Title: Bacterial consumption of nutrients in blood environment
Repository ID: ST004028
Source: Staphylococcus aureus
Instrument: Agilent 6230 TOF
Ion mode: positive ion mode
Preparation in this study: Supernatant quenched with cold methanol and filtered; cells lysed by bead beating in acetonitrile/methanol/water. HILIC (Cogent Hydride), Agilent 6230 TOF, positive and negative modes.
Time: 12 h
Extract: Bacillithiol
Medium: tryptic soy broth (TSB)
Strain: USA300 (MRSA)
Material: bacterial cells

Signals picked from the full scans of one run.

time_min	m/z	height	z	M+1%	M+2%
0.86	533.345	2.6e5	1	48	-
0.86	657.372	1.8e5	1	38	9
0.86	535.358	1.2e5	1	32	-
0.86	475.304	1.2e5	-	-	-
0.86	521.346	9.2e4	1	37	8
0.86	492.330	8.1e4	1	35	8
0.86	949.586	5.6e4	1	63	21
0.87	546.342	1.5e5	-	-	-
0.87	547.358	1.1e5	-	-	-
0.87	669.373	1.0e5	1	39	-
0.87	504.331	7.3e4	1	35	11
0.87	545.346	5.1e4	-	-	-
0.96	405.252	4.2e5	-	-	-
0.97	1042.551	4.6e5	1	70	-
0.97	588.329	3.4e5	1	40	9
0.97	880.546	2.5e5	1	64	20
0.97	539.324	2.0e5	-	-	-
0.97	540.329	1.2e5	1	28	-
0.97	1058.683	9.4e4	1	74	-
0.97	892.546	7.5e4	1	80	-
0.99	406.260	8.4e6	1	35	6
0.99	894.560	1.7e6	1	64	22
0.99	422.255	4.9e5	1	31	6
0.99	936.520	4.0e5	1	69	23
0.99	447.287	3.7e5	1	35	-
0.99	524.337	3.1e5	1	43	9
0.99	464.302	3.0e5	1	38	-
0.99	436.241	1.9e5	1	36	-
0.99	878.564	1.3e5	1	68	-
0.99	1084.698	1.3e5	1	75	54
0.99	531.281	1.3e5	1	34	-
0.99	618.469	9.4e4	1	44	-
0.99	420.276	8.8e4	-	-	-
0.99	796.532	7.3e4	1	60	-
0.99	523.330	6.6e4	-	-	-
0.99	371.324	6.1e4	-	-	-
0.99	549.362	5.2e4	-	-	-
1.01	1068.698	7.9e6	1	81	34
1.01	489.319	2.2e5	1	32	-
1.01	1067.688	1.9e5	-	-	-
1.01	469.321	1.6e5	-	-	-
1.01	548.313	1.3e5	-	-	-
1.01	481.321	1.1e5	-	-	-
1.01	288.182	9.6e4	-	-	-
1.01	579.282	9.1e4	-	-	-
1.01	391.292	8.4e4	1	31	-
1.01	553.264	5.6e4	-	-	-
1.01	1082.708	5.4e4	-	-	-
1.01	991.682	5.4e4	-	-	-
1.01	1186.772	5.2e4	1	84	42
1.02	792.608	4.1e5	1	56	16
1.02	950.620	1.7e5	1	65	25
1.02	574.325	1.4e5	1	40	-
1.02	1151.754	5.8e4	1	86	-
1.04	663.459	3.3e6	1	46	12
1.04	721.499	6.4e5	1	55	-
1.04	723.513	5.2e5	1	42	10
1.04	680.484	4.7e5	1	47	12
1.04	266.156	4.4e5	-	-	-
1.04	709.500	4.0e5	1	46	12
1.04	726.466	2.5e5	1	50	-
1.04	743.481	2.3e5	1	49	17
1.04	685.440	2.2e5	1	49	13
1.04	781.508	2.2e5	1	59	46
1.04	279.166	2.0e5	-	-	-
1.04	928.596	1.4e5	1	73	-
1.04	737.547	9.8e4	-	-	-
1.04	631.147	9.8e4	-	-	-
1.04	706.498	5.5e4	1	54	-
1.04	704.483	5.5e4	1	53	-
1.06	250.125	5.9e6	1	15	2
1.06	912.567	2.1e6	1	61	20
1.06	1060.686	1.1e6	1	72	26
1.06	625.376	7.3e5	1	36	-
1.06	845.526	2.3e5	1	62	-
1.06	764.573	9.6e4	1	55	18
1.06	170.059	6.3e4	-	-	-
1.06	609.165	5.3e4	-	-	-
1.07	393.294	1.6e6	1	28	4
1.07	422.309	1.1e6	1	28	-
1.07	338.349	1.1e6	1	24	4
1.07	376.267	1.1e6	1	25	4
1.07	773.497	9.9e5	1	46	13
1.07	398.249	9.7e5	1	30	5
1.07	436.324	6.6e5	1	29	-
1.07	1000.787	3.9e5	1	70	26
1.07	1038.704	3.9e5	1	70	26
1.07	751.515	3.0e5	1	47	14
1.07	505.417	3.0e5	1	33	-
1.07	449.356	2.1e5	1	30	-
1.07	768.541	1.7e5	1	47	-
1.07	223.098	1.6e5	-	-	-
1.07	713.596	1.0e5	1	49	-
1.07	944.723	8.5e4	1	66	-
1.07	477.451	7.0e4	1	40	-
1.07	310.317	6.8e4	-	-	-
1.09	415.219	2.2e6	1	26	5
1.09	851.399	3.7e5	1	53	16
1.09	282.285	2.2e5	-	-	-
1.09	812.448	1.6e5	1	52	-
1.09	336.331	6.7e4	-	-	-
1.09	211.172	6.5e4	-	-	-
1.09	199.176	6.3e4	-	-	-
1.09	217.185	6.0e4	-	-	-
1.11	432.246	1.9e6	1	28	5
1.11	437.201	9.1e5	1	26	5
1.11	1099.637	5.0e5	1	73	28
1.11	1094.681	2.7e5	1	72	28
1.11	846.448	2.6e5	1	53	17
1.11	544.369	5.7e4	1	47	-
1.12	385.298	1.1e5	1	25	-
1.12	327.257	9.7e4	-	-	-
1.12	195.107	9.2e4	-	-	-
1.12	535.262	8.6e4	1	35	-
1.12	488.309	8.1e4	-	-	-
1.12	363.317	6.6e4	-	-	-
1.12	177.096	6.1e4	-	-	-
1.12	305.273	5.8e4	-	-	-
1.14	371.284	2.2e5	-	-	-
1.14	736.545	1.9e5	-	-	-
1.14	139.111	1.4e5	-	-	-
1.14	349.301	1.3e5	-	-	-
1.14	447.136	9.0e4	-	-	-
1.14	443.338	7.9e4	1	41	-
1.14	169.088	7.7e4	-	-	-
1.14	197.157	7.0e4	-	-	-
1.14	313.241	6.7e4	-	-	-
1.14	366.329	6.4e4	-	-	-
1.16	158.156	3.3e5	-	-	-
1.16	429.325	1.5e5	1	25	-
1.16	172.173	1.3e5	-	-	-
1.16	357.268	1.1e5	-	-	-
1.16	216.200	1.1e5	-	-	-
1.16	199.182	1.0e5	-	-	-
1.16	545.514	7.2e4	1	45	-
1.16	275.263	5.5e4	-	-	-
1.16	175.103	5.5e4	-	-	-
1.16	335.286	5.2e4	-	-	-
1.17	119.106	8.2e5	-	-	-
1.17	415.310	2.9e5	-	-	-
1.17	513.143	2.5e5	1	28	-
1.17	249.211	1.0e5	-	-	-
1.17	271.194	9.5e4	-	-	-
1.17	410.354	9.3e4	-	-	-
1.17	307.254	8.7e4	-	-	-
1.17	228.201	7.7e4	-	-	-
1.19	117.091	4.8e6	-	-	-
1.19	100.077	8.0e5	-	-	-
1.19	105.090	4.2e5	-	-	-
1.19	84.081	2.6e5	1	7	-
1.19	129.124	1.7e5	-	-	-
1.19	75.044	1.3e5	-	-	-
1.19	133.087	1.2e5	-	-	-
1.19	147.104	1.1e5	-	-	-
1.19	191.168	1.1e5	-	-	-
1.19	89.060	1.0e5	-	-	-
1.19	473.351	9.6e4	-	-	-
1.19	69.070	8.8e4	-	-	-
1.19	167.145	8.3e4	-	-	-
1.21	183.082	1.3e6	1	7	-
1.21	130.159	4.8e5	1	9	-
1.21	204.128	3.0e5	-	-	-
1.21	241.126	2.4e5	1	12	-
1.21	459.336	2.2e5	-	-	-
1.21	401.293	1.7e5	-	-	-
1.21	224.109	1.1e5	-	-	-
1.21	102.125	1.0e5	-	-	-
1.21	437.353	6.6e4	-	-	-
1.21	345.197	6.2e4	-	-	-
1.21	365.160	6.0e4	-	-	-
1.21	403.239	6.0e4	1	27	-
1.21	396.340	5.5e4	-	-	-
1.22	145.124	3.5e5	-	-	-
1.22	127.112	2.9e5	-	-	-
1.22	174.117	1.9e5	-	-	-
1.22	212.097	1.3e5	-	-	-
1.22	109.101	1.2e5	-	-	-
1.22	454.381	8.4e4	-	-	-
1.22	517.376	6.3e4	-	-	-
1.22	177.151	6.2e4	-	-	-
1.24	190.112	1.3e5	-	-	-
1.24	445.320	1.1e5	-	-	-
1.24	503.361	1.1e5	-	-	-
1.24	440.364	8.9e4	-	-	-
1.24	136.077	7.2e4	-	-	-
1.24	194.122	7.0e4	-	-	-
1.26	122.057	1.1e6	1	6	-
1.26	105.042	7.8e5	1	5	-
1.26	64.016	4.3e5	-	-	-
1.26	81.031	4.0e5	1	4	-
1.26	139.074	3.4e5	1	8	-
1.26	910.646	2.0e5	1	50	-
1.26	915.601	2.0e5	1	50	16
1.26	163.087	2.0e5	1	9	-
1.26	498.405	1.4e5	-	-	-
1.26	180.103	1.4e5	-	-	-
1.26	896.630	1.2e5	1	49	-
1.26	901.585	1.1e5	1	50	17
1.26	924.661	8.9e4	1	56	-
1.26	192.074	8.4e4	-	-	-
1.26	163.132	7.2e4	1	14	24
1.26	556.446	6.1e4	-	-	-
1.26	471.279	5.6e4	-	-	-
1.27	113.096	3.3e5	-	-	-
1.27	220.087	3.3e5	-	-	-
1.27	224.191	2.8e5	-	-	-
1.27	558.428	1.8e5	-	-	-
1.27	563.382	1.8e5	-	-	-
1.27	186.116	1.4e5	-	-	-
1.27	260.120	1.1e5	-	-	-
1.27	176.096	8.9e4	-	-	-
1.27	621.426	8.4e4	-	-	-
1.27	616.469	8.2e4	-	-	-
1.27	547.388	6.8e4	-	-	-
1.27	387.244	5.2e4	-	-	-
1.29	102.091	8.5e5	1	7	-
1.29	447.300	5.1e5	1	23	-
1.29	229.146	3.7e5	-	-	-
1.29	160.136	3.7e5	-	-	-
1.29	505.342	3.5e5	1	26	-
1.29	442.344	2.8e5	1	28	-
1.29	500.386	2.8e5	-	-	-
1.29	425.318	2.1e5	1	23	-
1.29	483.360	1.6e5	-	-	-
1.29	207.164	1.3e5	-	-	-
1.29	146.080	1.2e5	-	-	-
1.29	929.616	1.1e5	1	53	18
1.31	111.117	1.4e6	1	9	-
1.31	129.128	7.0e5	-	-	-
1.31	170.157	3.7e5	-	-	-
1.31	187.173	3.0e5	-	-	-
1.31	389.258	2.7e5	1	20	-
1.31	74.096	2.2e5	-	-	-
1.31	143.119	1.4e5	-	-	-
1.31	69.070	1.4e5	-	-	-
1.31	384.304	9.1e4	-	-	-
1.34	331.216	1.2e5	-	-	-
1.39	647.463	5.1e5	1	46	11
1.39	545.514	9.3e4	1	43	10
1.46	471.279	3.4e5	1	25	5
1.46	453.268	1.4e5	1	23	5
1.46	493.260	1.4e5	1	25	-
1.47	353.128	1.3e5	1	19	19
1.47	409.190	7.8e4	1	25	22
1.47	537.541	5.4e4	1	39	-
1.49	513.325	7.4e4	1	31	-
1.51	129.128	7.6e5	-	-	-
1.51	88.076	4.3e5	-	-	-
1.51	442.345	3.9e5	1	28	6
1.51	425.318	3.7e5	1	23	-
1.51	187.173	3.1e5	-	-	-
1.51	500.386	2.3e5	1	28	-
1.51	505.341	2.2e5	1	27	-
1.51	146.119	2.0e5	-	-	-
1.51	483.360	1.7e5	1	29	-
1.51	69.070	1.7e5	-	-	-
1.51	112.120	1.4e5	-	-	-
1.51	132.067	1.4e5	-	-	-
1.51	924.661	1.3e5	1	56	17
1.51	929.617	1.3e5	1	54	19
1.51	915.601	9.2e4	1	50	18
1.51	910.646	9.0e4	1	52	-
1.51	558.427	7.8e4	-	-	-
1.52	389.259	1.3e6	1	21	-
1.52	331.217	1.3e6	1	17	-
1.52	447.300	7.5e5	-	-	-
1.52	158.084	7.3e5	1	8	-
1.52	273.174	6.6e5	-	-	-
1.52	251.191	5.8e5	1	14	-
1.52	309.234	5.6e5	1	17	-
1.52	326.261	2.4e5	-	-	-
1.52	385.307	8.0e4	-	-	-
1.52	118.049	7.2e4	-	-	-
1.52	943.631	5.7e4	1	51	20
1.54	144.067	5.6e5	-	-	-
1.54	216.129	1.1e5	-	-	-
1.54	356.140	9.5e4	-	-	-
1.54	110.096	9.3e4	-	-	-
1.54	199.112	6.8e4	-	-	-
1.56	130.051	1.2e6	1	6	-
1.56	188.096	8.4e5	1	11	-
1.56	215.130	2.3e5	-	-	-
1.56	193.147	1.3e5	-	-	-
1.56	324.124	1.1e5	-	-	-
1.56	146.078	8.2e4	-	-	-
1.56	179.096	6.0e4	-	-	-
1.56	239.111	5.8e4	-	-	-
1.56	957.647	5.5e4	1	59	19
1.57	733.438	1.5e5	1	39	-
1.57	240.091	1.3e5	-	-	-
1.59	218.107	6.0e5	1	12	2
1.59	186.080	1.9e5	-	-	-
1.59	705.407	9.4e4	1	40	-
1.59	148.062	7.6e4	-	-	-
1.59	308.129	7.1e4	-	-	-
1.61	170.084	4.1e6	1	10	-
1.61	339.162	2.4e5	-	-	-
1.61	132.102	9.0e4	-	-	-
1.61	228.128	8.5e4	-	-	-
1.61	211.112	7.7e4	-	-	-
1.61	225.093	5.9e4	-	-	-
1.62	215.180	1.0e5	-	-	-
1.62	132.066	8.3e4	-	-	-
1.62	237.163	5.3e4	-	-	-
1.64	104.070	2.7e5	-	-	-
1.66	205.086	5.8e4	-	-	-
1.67	229.088	7.1e5	1	11	-
1.67	663.361	3.0e5	1	33	-
1.67	302.177	1.6e5	1	17	-
1.67	251.069	1.1e5	-	-	-
1.67	658.405	7.2e4	1	35	-
1.67	292.098	6.6e4	-	-	-
1.72	114.091	2.5e5	-	-	-
1.72	102.058	1.8e5	-	-	-
1.72	172.136	8.4e4	-	-	-
1.72	296.168	5.9e4	1	18	-
1.74	116.070	3.4e5	-	-	-
1.74	74.060	2.0e5	-	-	-
1.74	409.180	1.6e5	1	19	-
1.76	326.139	4.3e5	1	15	-
1.76	304.157	1.4e5	-	-	-
1.76	629.286	7.7e4	1	33	-
1.77	241.086	1.5e5	-	-	-
1.77	219.103	1.0e5	1	12	-
1.81	134.082	5.7e4	-	-	-
1.82	60.045	1.2e7	1	3	-
1.82	118.086	6.7e6	-	-	-
1.82	101.071	1.4e6	-	-	-
1.82	119.094	4.5e5	-	-	-
1.82	120.102	2.7e5	-	-	-
1.82	106.086	1.6e5	-	-	-
1.82	342.123	1.6e5	1	16	-
1.82	148.099	8.6e4	-	-	-
1.86	282.113	7.5e4	-	-	-
1.89	248.119	2.9e5	1	13	3
1.89	717.471	5.2e4	1	44	12
1.91	204.091	9.1e4	-	-	-
1.92	523.478	5.8e4	1	36	-
1.94	211.074	1.8e5	1	10	-
1.94	189.091	9.6e4	-	-	-
1.96	326.139	2.2e5	-	-	-
1.97	88.075	2.2e5	-	-	-
1.97	158.155	1.0e5	1	12	-
1.97	304.157	7.0e4	-	-	-
1.97	129.103	5.1e4	-	-	-
2.01	86.060	8.2e5	1	5	-
2.01	144.104	3.2e5	1	9	-
2.01	298.120	2.2e5	1	14	-
2.01	270.113	1.0e5	-	-	-
2.01	268.137	1.0e5	-	-	-
2.01	127.087	1.0e5	-	-	-
2.02	173.083	1.3e5	-	-	-
2.02	124.039	9.8e4	-	-	-
2.07	61.040	4.1e6	1	2	-
2.07	119.083	3.3e6	-	-	-
2.07	102.068	6.0e5	1	5	-
2.07	243.118	5.0e5	1	9	2
2.07	120.093	2.0e5	-	-	-
2.11	621.388	4.7e5	1	34	7
2.11	599.406	8.2e4	1	38	9
2.14	309.124	6.4e4	1	16	-
2.16	100.076	3.2e6	-	-	-
2.16	158.121	8.3e5	1	10	-
2.16	141.103	3.3e5	1	10	-
2.16	199.149	2.5e5	1	12	-
2.16	146.118	9.0e4	-	-	-
2.17	282.153	6.8e5	1	12	3
2.17	160.135	1.2e5	-	-	-
2.17	276.115	8.0e4	1	16	-
2.19	217.110	2.3e5	1	19	-
2.29	133.087	7.3e4	-	-	-
2.29	243.140	6.8e4	1	15	-
2.32	394.240	6.3e4	1	26	-
2.34	147.104	7.6e4	-	-	-
2.34	242.127	5.4e4	-	-	-
2.39	59.053	4.0e6	-	-	-
2.39	117.092	2.9e6	-	-	-
2.39	183.082	1.8e6	-	-	-
2.39	119.103	5.9e5	-	-	-
2.39	241.125	3.4e5	-	-	-
2.39	105.089	2.5e5	-	-	-
2.39	102.090	2.1e5	-	-	-
2.39	84.081	1.6e5	-	-	-
2.39	224.110	1.5e5	-	-	-
2.39	365.157	1.3e5	-	-	-
2.44	120.102	1.8e5	-	-	-
2.44	184.085	1.3e5	-	-	-
2.44	75.044	8.2e4	-	-	-
2.44	261.136	7.9e4	1	13	-
2.44	349.146	7.2e4	1	27	-
2.46	146.064	2.9e5	-	-	-
2.46	89.061	6.3e4	-	-	-
2.47	537.507	5.5e4	-	-	-
2.62	551.509	9.2e4	1	38	9
2.64	227.181	1.1e5	-	-	-
2.64	249.163	5.7e4	-	-	-
2.72	305.165	6.1e4	-	-	-
2.77	222.102	7.5e5	1	10	-
2.77	465.176	3.3e5	1	19	-
2.77	244.085	2.0e5	-	-	-
